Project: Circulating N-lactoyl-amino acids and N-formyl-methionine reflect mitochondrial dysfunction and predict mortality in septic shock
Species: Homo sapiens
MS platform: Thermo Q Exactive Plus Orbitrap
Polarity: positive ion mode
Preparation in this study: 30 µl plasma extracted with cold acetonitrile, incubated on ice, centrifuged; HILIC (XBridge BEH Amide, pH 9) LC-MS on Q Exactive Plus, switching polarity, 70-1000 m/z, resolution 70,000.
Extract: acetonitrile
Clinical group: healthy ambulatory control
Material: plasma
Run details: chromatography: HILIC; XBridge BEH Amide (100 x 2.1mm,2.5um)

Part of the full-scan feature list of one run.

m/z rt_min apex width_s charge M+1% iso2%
74.060 6.70 4.4e5 6 - - -
292.762 6.70 4.2e5 7 - - -
101.047 6.70 2.4e5 9 - - -
88.037 6.70 2.4e5 7 - - -
86.057 6.70 1.8e5 6 - - -
175.071 6.70 1.8e5 9 - - -
205.082 6.70 1.7e5 20 - - -
99.092 6.70 1.3e5 9 - - -
371.075 6.72 1.1e6 7 - - -
991.121 6.72 1.1e6 3 - - -
349.054 6.72 1.0e6 5 - - -
665.075 6.72 9.9e5 5 - - -
331.547 6.72 6.6e5 5 - - -
77.800 6.72 4.9e5 5 - - -
390.082 6.72 4.7e5 5 - - -
82.759 6.72 3.9e5 6 - - -
101.071 6.72 2.0e5 62 - - -
176.055 6.72 1.8e5 8 - - -
217.082 6.72 1.5e5 17 - - -
293.144 6.74 5.2e5 7 - - -
369.001 6.74 4.1e5 9 - - -
134.045 6.74 2.3e5 39 - - -
203.139 6.74 1.9e5 12 - - -
140.002 6.74 1.7e5 5 - - -
85.076 6.74 1.7e5 13 - - -
83.060 6.76 4.3e5 18 - - -
78.768 6.76 2.9e5 20 - - -
113.071 6.76 1.5e5 13 - - -
250.111 6.76 9.1e4 12 - - -
75.947 6.78 4.1e5 8 - - -
162.112 6.78 3.4e5 28 - - -
99.055 6.78 2.6e5 102 - - -
276.196 6.78 1.2e5 20 - - -
393.057 6.80 3.4e5 18 - - -
124.037 6.80 1.7e5 16 - - -
337.124 6.80 1.1e5 5 - - -
290.383 6.80 9.9e4 7 - - -
120.011 6.80 8.3e4 25 - - -
109.076 6.80 5.1e4 30 - - -
79.019 6.80 4.5e4 13 - - -
